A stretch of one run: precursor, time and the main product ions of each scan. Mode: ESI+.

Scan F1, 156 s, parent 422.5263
116.9767	41
131.0044	53
149.0130	90
167.0219	80
190.0725	42
236.0330	40
243.9414	51
244.9319	39
248.9154	47
251.1807	43
274.9409	47
319.1989	45
376.9262	40
377.0197	100
385.9940	46
386.0276	42
397.0235	66
415.9760	41

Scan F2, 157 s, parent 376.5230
123.9940	17
149.0122	100
164.9597	17
167.0126	35
178.9947	17
245.9396	18
247.9282	28
247.9530	19
248.9825	24
268.9882	22
278.9482	16
283.0031	20
288.9306	17
308.9407	16
329.9712	17
347.2169	22
355.2228	16
358.0116	16

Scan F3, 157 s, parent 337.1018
151.0150	5
161.9209	6
167.0240	4
185.2035	4
191.9513	3
203.1197	4
216.0372	10
225.0409	4
225.9402	5
234.0442	5
243.0003	5
263.0034	4
266.0352	5
279.0088	4
284.0216	4
291.0520	6
329.0940	5
337.1040	100

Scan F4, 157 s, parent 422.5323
98.9747	59
130.0654	34
130.9988	73
149.0117	100
167.0341	49
171.0076	40
177.0542	40
216.0728	59
254.9347	37
289.9733	35
311.2848	34
323.7226	51
376.4507	65
377.0136	81
393.9709	67
397.0000	35
397.0306	59
403.0585	36

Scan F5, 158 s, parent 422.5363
131.0004	100
149.0116	68
167.0228	25
185.9528	28
231.9683	22
245.9325	36
247.9373	34
251.9362	26
271.9309	27
272.7638	22
289.9464	35
294.0569	22
311.9581	37
367.1868	22
376.7729	22
377.0226	76
400.4722	22
400.9819	29

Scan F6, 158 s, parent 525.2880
133.0058	10
174.0127	8
194.0675	10
216.0158	8
259.0306	9
261.8090	9
266.8131	10
317.1990	8
319.1161	11
365.0649	10
380.8576	10
410.0395	10
431.9818	8
439.9914	8
464.2584	11
468.9062	8
479.5270	9
525.2958	100

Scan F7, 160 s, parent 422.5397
118.9959	18
131.0033	62
149.0128	31
167.0244	32
212.0297	23
246.9225	20
248.0083	19
285.9483	26
287.0072	24
289.0880	24
305.9786	22
315.0022	20
327.9641	18
331.9565	18
346.0130	17
377.0198	100
389.0729	19
420.1690	26

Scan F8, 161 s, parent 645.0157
114.9185	35
269.1966	40
294.0306	36
396.0418	31
402.8799	53
413.0069	39
445.8990	34
465.7279	33
482.9970	41
522.2233	39
525.2673	48
540.3905	31
549.5308	41
550.9401	31
560.9594	33
609.3257	34
641.5021	33
645.0144	100

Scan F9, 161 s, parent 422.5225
112.9879	35
130.9999	28
149.0082	60
167.0225	53
189.0186	23
193.1276	21
223.0604	25
247.9306	25
294.9474	20
311.9498	31
356.0483	21
376.9819	25
377.0135	100
377.2549	34
386.0188	46
397.0350	34
402.9729	31
415.9796	25

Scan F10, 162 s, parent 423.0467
131.0008	41
167.0258	35
173.1330	11
180.9939	12
192.9962	10
221.9602	12
228.9112	14
239.0202	10
245.9351	22
271.9323	14
307.9582	14
313.2117	12
373.9628	12
376.4541	16
377.0175	100
386.0100	20
395.0276	14
420.3429	13

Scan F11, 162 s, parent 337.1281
130.9999	24
151.0066	28
155.0039	36
167.0321	42
169.0135	32
210.0694	24
218.9144	26
223.0181	39
247.0932	36
250.9347	42
263.0012	100
268.0264	24
282.0501	30
289.9318	29
331.2252	38
335.1359	28

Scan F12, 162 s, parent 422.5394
131.0013	64
131.9566	23
149.0134	90
167.0251	39
172.0253	22
212.9241	27
271.9305	30
272.9434	22
289.9779	25
309.9815	23
311.9546	27
331.1781	27
331.2133	30
377.0150	100
385.4512	24
391.0670	25
406.9486	33
413.9798	40

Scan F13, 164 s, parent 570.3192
193.0357	44
213.0864	44
231.9453	51
232.9947	42
255.9986	58
260.0731	59
282.8687	63
284.8731	56
286.1673	46
319.0153	41
329.1787	42
364.1258	58
384.9574	41
398.2945	44
430.1139	66
448.8860	46
462.8134	39
570.3135	100

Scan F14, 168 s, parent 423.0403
124.9942	19
131.0007	82
137.9948	18
149.0130	100
212.9205	22
225.8321	26
269.9408	21
271.9364	25
277.0209	25
293.0763	29
298.9550	20
324.0443	20
328.7213	18
331.9474	21
348.9783	19
377.0096	64
386.0226	58
393.9696	18

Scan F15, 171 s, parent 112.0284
75.0425	9
84.0141	15
87.0046	8
89.9953	4
93.0191	65
93.1070	6
94.0172	5
98.0076	5
99.0194	23
100.0213	4
103.0249	6
108.0245	7
112.0278	100

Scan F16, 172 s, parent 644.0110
260.2149	7
269.0031	6
287.0646	7
296.0591	7
317.1540	6
350.8741	6
363.0527	6
371.0778	6
387.0356	6
431.9354	7
474.0433	6
507.0273	6
520.0868	7
550.7173	9
565.4633	7
572.4978	7
608.7573	8
644.0145	100

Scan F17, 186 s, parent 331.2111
131.0013	10
135.0826	10
135.1158	7
149.0588	15
150.0569	7
182.0546	8
225.8890	8
237.0387	7
257.0202	7
270.0251	8
277.0423	9
289.0370	8
291.0651	6
293.0566	11
315.1240	8
325.1508	8
329.1926	30
331.2110	100

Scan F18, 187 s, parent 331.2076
121.0165	4
165.0529	3
167.0143	3
214.9899	3
217.0064	4
220.9793	4
222.1417	4
223.0520	3
223.1651	4
234.0386	7
253.2215	4
265.0242	4
270.1455	3
272.1106	3
274.9976	3
311.0670	3
329.1952	15
331.2111	100

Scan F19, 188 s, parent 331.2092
105.0262	9
129.9674	8
131.0004	6
132.0406	6
149.0594	29
174.0920	8
179.0977	6
199.0658	6
210.8918	9
225.9569	7
230.9931	8
238.9573	6
240.0020	6
275.1211	6
310.9131	7
329.0096	6
329.1918	9
331.2111	100

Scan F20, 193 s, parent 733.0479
192.0716	10
339.7064	9
376.3655	9
376.4357	15
377.0329	10
397.0243	10
413.9711	11
422.4785	9
502.0093	9
547.4808	8
622.0267	100
622.1656	10
623.0295	9
644.0254	26
647.3698	9
661.4633	12
678.8309	9
728.2142	11

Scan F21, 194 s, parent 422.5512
112.9913	16
131.0023	58
149.0082	21
180.1016	16
181.1060	17
185.9483	19
246.9220	22
331.2329	15
354.0224	13
376.0939	17
376.9548	14
377.0148	100
380.6614	16
394.6848	14
397.0243	20
398.0294	31
409.1765	14
419.1797	18

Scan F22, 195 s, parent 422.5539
98.9763	22
126.0978	20
131.0006	59
149.0129	90
167.0220	21
183.1362	22
187.0601	23
215.0941	22
306.1194	21
332.9514	21
336.7823	27
336.9420	23
340.6731	41
360.9617	38
365.2620	22
376.3801	27
377.0189	100
379.8912	27

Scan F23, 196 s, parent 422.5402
125.9904	23
180.1009	20
195.0319	20
224.9221	23
227.9746	20
248.9344	21
263.9717	26
274.9460	23
305.9535	22
331.0096	25
374.9281	25
376.7170	34
376.8989	23
377.0200	100
380.2270	21
398.1288	20
401.8206	20
415.9818	23

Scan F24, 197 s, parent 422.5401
102.0681	21
112.9953	21
131.0004	99
149.0150	100
169.0215	31
200.0172	22
242.2885	22
257.1607	19
260.0610	22
262.9738	16
266.9543	28
272.9316	16
349.0291	19
353.9592	28
365.9877	21
373.0078	18
377.0165	76
385.4566	16

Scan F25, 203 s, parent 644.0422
112.9923	39
182.9418	37
184.0440	35
215.0054	41
300.1477	38
313.9820	54
326.0069	41
337.2132	37
369.0201	39
401.0134	38
479.9253	41
480.3495	35
524.1661	37
545.6259	41
552.4818	41
582.4449	76
602.0203	46
641.0000	100

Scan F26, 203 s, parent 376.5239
85.0288	37
131.0011	68
147.0729	37
148.9907	52
149.0144	100
149.8596	38
167.0184	57
175.0890	43
246.9176	34
247.9321	35
255.0771	46
288.3333	46
291.2338	48
298.0057	39
301.0998	34
303.1338	44
316.8670	33
358.0037	35

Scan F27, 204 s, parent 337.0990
121.1034	20
131.0021	100
133.0302	23
136.0722	26
149.0242	21
169.0189	42
204.0203	26
218.8775	31
245.0068	36
247.0363	21
260.0171	27
263.0105	21
273.9748	21
277.1208	26
278.0859	22
299.9132	35
331.2132	20
335.2140	21

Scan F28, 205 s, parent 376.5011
82.9754	17
131.0034	100
133.0027	23
144.0775	17
149.0118	55
167.0213	58
185.0307	18
212.9130	21
241.0175	23
244.9438	26
268.9274	21
293.9574	18
305.0172	26
323.9614	25
325.8634	19
333.0553	20
333.2989	18
370.0450	19

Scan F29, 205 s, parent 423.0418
119.0024	44
131.0027	69
132.0021	38
148.9944	35
149.0090	100
167.0201	67
200.0008	37
247.9350	68
253.0078	33
271.1509	37
285.0497	34
292.9459	40
329.9582	44
331.9574	43
373.9567	43
377.0192	52
393.9662	33
396.0090	34

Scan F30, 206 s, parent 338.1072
131.0040	19
140.9933	20
149.0133	57
153.9956	17
165.0554	20
167.0279	27
169.0199	27
241.1090	18
244.9733	25
245.0020	22
263.0080	35
269.0032	28
301.1162	18
316.9186	19
318.1082	17
328.9230	24
330.9126	19
338.1088	100

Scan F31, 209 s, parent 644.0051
83.0203	72
170.0159	75
247.0598	70
256.8970	72
270.9607	75
273.0605	85
297.1255	87
300.9272	82
332.0692	72
352.9313	100
385.2232	82
417.4850	77
483.9191	77
505.0725	92
537.3190	80
558.9713	100
624.5912	72
641.3542	85

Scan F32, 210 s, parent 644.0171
191.0194	5
223.0134	6
328.0833	5
444.0883	6
465.9204	5
482.0961	7
485.9449	5
500.4881	6
500.7908	5
548.8844	6
557.1762	5
557.4460	5
562.9797	5
634.2586	5
640.9996	13
641.3484	6
642.3112	6
644.0100	100

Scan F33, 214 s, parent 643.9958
137.0032	65
144.0806	61
175.0354	59
257.0976	61
298.1657	59
308.9306	59
387.1725	63
404.9956	72
410.3577	59
499.4840	78
518.9692	78
527.5974	74
538.1774	83
593.6187	83
619.9642	63
637.5150	70
637.8486	67
641.3710	100

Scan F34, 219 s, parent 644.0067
121.1002	11
172.9962	12
191.0613	9
199.1497	9
208.9542	13
212.9241	9
311.9669	10
338.0071	16
345.0034	10
355.1223	9
481.4308	11
492.2275	9
533.7354	9
554.4871	10
597.5814	10
634.2748	10
642.2679	11
644.0123	100

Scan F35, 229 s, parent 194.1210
79.0374	7
89.0556	8
98.9746	5
132.9650	7
135.0453	19
147.0339	10
149.0141	13
154.9423	11
155.0249	7
161.0388	7
164.9872	7
170.9752	10
186.9834	7
194.1197	100

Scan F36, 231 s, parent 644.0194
149.0108	64
166.0897	56
241.1929	58
351.9215	54
415.3181	90
426.1420	56
454.0117	53
466.1698	66
509.3221	56
528.9135	64
530.6981	100
556.8585	64
616.0154	76
622.0043	56
625.2178	59
629.0316	54
639.7078	66
641.0955	81

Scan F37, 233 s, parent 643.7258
89.0604	100
117.0911	41
133.0851	85
144.0795	51
155.1035	36
166.0939	57
176.0992	37
178.1174	53
228.0243	33
301.8472	32
302.1816	41
345.1764	35
377.0965	34
454.4841	32
496.3916	38
500.9156	33
555.2313	47
605.5869	49

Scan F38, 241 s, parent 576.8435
89.0595	61
102.0689	16
117.0906	16
124.0830	30
133.0865	100
134.0895	15
143.1198	12
146.0948	50
155.0969	23
166.0934	26
177.1158	42
221.1393	22
223.1534	18
284.1438	17
298.1690	18
315.1251	12
458.1271	17
490.0577	14

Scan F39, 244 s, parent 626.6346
89.0599	11
102.0694	3
133.0868	9
146.0943	9
166.0915	3
177.1144	6
243.1172	3
245.1439	3
245.9359	4
413.9724	4
475.9994	3
541.0123	6
559.0198	4
622.0276	3
622.9521	4
623.0362	100
624.0347	31
625.0270	4

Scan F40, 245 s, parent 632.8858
87.0454	21
89.0583	60
102.0680	37
124.0830	24
133.0853	49
146.0983	15
149.0150	14
166.0896	15
168.1040	36
169.0172	13
177.1131	100
190.1211	17
199.1249	21
221.1392	51
265.1757	17
287.1712	16
520.0954	12
630.6158	13

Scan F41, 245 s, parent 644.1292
80.0543	22
89.0598	61
117.0937	22
124.0822	36
131.0713	13
133.0859	100
146.0957	17
149.0122	18
166.0926	18
168.1084	25
177.1129	77
190.1155	11
199.1294	10
221.1397	38
265.1646	11
383.9227	10
459.2689	10
642.3638	11

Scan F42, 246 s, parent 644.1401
80.0552	45
87.0480	16
89.0587	85
102.0513	16
124.0809	41
133.0868	90
146.0960	44
155.1009	30
168.1083	26
177.1132	100
188.1078	15
199.1258	42
221.1411	35
251.1447	16
254.1467	19
265.1686	40
558.9760	18
591.3628	16

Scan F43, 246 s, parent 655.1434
80.0561	11
89.0602	58
113.0579	8
124.0801	10
133.0866	100
146.0931	28
155.0960	9
166.0882	14
177.1142	75
188.1063	8
201.1128	9
210.1161	11
221.1391	22
243.1521	16
254.1439	8
265.1674	19
455.8683	8
635.3842	10

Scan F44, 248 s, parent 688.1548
89.0579	100
102.0678	51
113.0597	23
124.0798	67
133.0865	90
146.0938	51
155.1021	36
168.1061	32
177.1119	85
188.1041	27
199.1237	34
201.1133	20
243.1490	21
256.8217	16
265.1655	22
343.1829	17
397.2274	18
622.0306	17

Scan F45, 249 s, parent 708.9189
89.0587	100
90.0653	14
102.0701	25
124.0785	46
133.0863	61
175.1023	18
177.1123	65
199.1303	28
221.1388	36
232.1283	28
243.1571	21
294.8380	17
309.1928	14
352.1897	18
353.1490	18
622.3672	16
702.4143	21
707.4113	21

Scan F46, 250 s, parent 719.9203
87.0421	20
89.0603	50
90.0635	8
102.0678	28
117.0916	15
133.0850	100
134.0914	11
155.1003	18
168.1093	9
177.1119	62
219.1143	9
221.1448	23
232.1311	9
243.1420	10
243.1565	13
265.1708	9
656.3508	11
719.9161	19

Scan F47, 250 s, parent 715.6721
89.0602	60
102.0666	26
124.0809	33
133.0871	100
168.1113	14
177.1111	40
199.0647	12
214.1199	14
221.1395	40
243.1591	24
265.1666	23
276.1679	12
287.1666	12
300.1961	11
301.8607	15
331.1758	12
368.2070	14
573.7592	14

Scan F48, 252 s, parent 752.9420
87.0461	19
89.0599	100
102.0657	11
117.0878	15
124.0813	29
133.0868	61
144.0753	21
175.0918	15
177.1103	60
188.1047	11
199.1310	25
212.1284	22
221.1401	38
223.1572	11
243.1507	26
265.1678	17
751.1703	22
752.9330	18

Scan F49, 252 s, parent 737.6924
89.0584	90
124.0806	38
133.0878	100
161.0686	19
177.1120	26
188.1043	22
190.1239	18
199.1344	15
207.0531	14
221.1418	42
234.1509	13
256.1737	14
296.8441	15
382.0180	13
403.9593	14
503.3297	13
644.0139	26
644.9997	16

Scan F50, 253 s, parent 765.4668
80.0539	18
87.0419	20
89.0599	100
102.0681	16
113.0598	13
117.0894	17
124.0807	27
131.0705	13
133.0872	88
146.0956	21
155.1016	37
175.0964	15
177.1129	71
199.1280	14
221.1384	26
243.1523	27
317.9569	11
623.1508	12

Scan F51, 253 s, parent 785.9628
87.0422	27
89.0600	66
102.0683	19
115.0775	16
117.0889	17
124.0804	40
131.0711	22
133.0854	100
146.0944	24
155.0986	14
166.0900	21
168.1085	16
177.1130	50
188.1040	15
221.1382	39
243.1523	54
254.1458	20
785.9529	21

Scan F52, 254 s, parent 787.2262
87.0454	14
89.0599	99
102.0680	32
117.0911	32
124.0802	38
133.0856	100
144.0777	16
146.0955	18
155.1016	27
161.1168	16
168.1052	22
175.0983	21
177.1137	98
199.1275	38
212.1320	17
221.1386	50
243.1552	24
265.1653	43

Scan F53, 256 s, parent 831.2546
87.0422	18
89.0597	91
113.0598	9
117.0907	21
124.0815	35
131.0726	11
133.0865	100
134.0921	9
155.0977	19
175.0968	9
177.1124	84
199.1288	21
219.1237	13
221.1400	38
243.1553	13
265.1645	45
353.2169	13
397.2450	14

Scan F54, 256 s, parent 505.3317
80.0537	5
89.0590	17
133.0840	13
139.0550	4
144.0764	9
166.0901	8
188.1034	5
210.1133	4
254.1392	6
280.1470	6
290.3611	4
303.1174	5
439.6524	3
491.2519	5
502.9930	5
503.2863	4
503.5593	8
505.3369	100

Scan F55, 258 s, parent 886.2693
89.0582	79
102.0676	16
117.0900	15
124.0814	23
133.0854	100
146.0949	14
177.1137	52
190.1224	13
197.1165	15
199.1256	17
221.1420	47
243.1526	13
265.1651	35
287.1797	20
539.2889	13
829.3999	14
884.7547	18
886.2655	37

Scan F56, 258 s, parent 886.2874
87.0407	15
89.0592	73
117.0911	25
124.0813	21
131.0705	25
133.0852	100
146.0934	11
155.0986	25
177.1112	67
178.1167	12
190.1223	11
199.1293	18
203.1367	11
221.1441	28
243.1507	17
265.1619	16
309.1885	11
884.7682	16

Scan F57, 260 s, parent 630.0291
80.0540	22
87.0424	16
89.0588	87
102.0667	24
117.0901	15
124.0812	39
133.0846	100
144.0770	27
146.0936	27
155.1001	14
166.0908	20
177.1120	61
188.1022	21
199.1258	15
221.1384	26
254.1431	15
627.8516	15
628.0172	14

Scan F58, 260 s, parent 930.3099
89.0585	57
102.0658	15
117.0896	32
131.0694	15
133.0850	100
146.0943	15
164.1053	15
175.0958	13
177.1098	74
190.1187	13
199.1257	27
221.1385	22
243.1499	17
265.1657	24
287.1786	13
307.1801	22
309.1860	23
928.7946	15

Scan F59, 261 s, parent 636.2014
80.0530	23
87.0427	22
89.0581	97
102.0657	26
124.0789	36
133.0840	100
144.0754	10
146.0918	27
155.0981	20
166.0888	11
168.1054	22
177.1109	63
188.1017	14
190.1180	9
199.1236	27
221.1363	25
243.1457	9
265.1616	7

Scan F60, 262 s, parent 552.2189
80.0525	25
87.0422	21
89.0579	97
102.0658	33
124.0794	35
131.0679	9
133.0839	100
144.0744	12
146.0922	41
155.0982	22
164.1009	9
166.0916	14
168.1059	13
177.1109	58
188.1006	15
199.1240	19
221.1367	12
529.2067	17

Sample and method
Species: Homo sapiens
Mass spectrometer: impact
Method: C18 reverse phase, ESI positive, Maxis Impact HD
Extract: ethanol-water (9:1)
Time: day 0
Clinical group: healthy
Material: feces
Project: Malawi Legume Study
MassIVE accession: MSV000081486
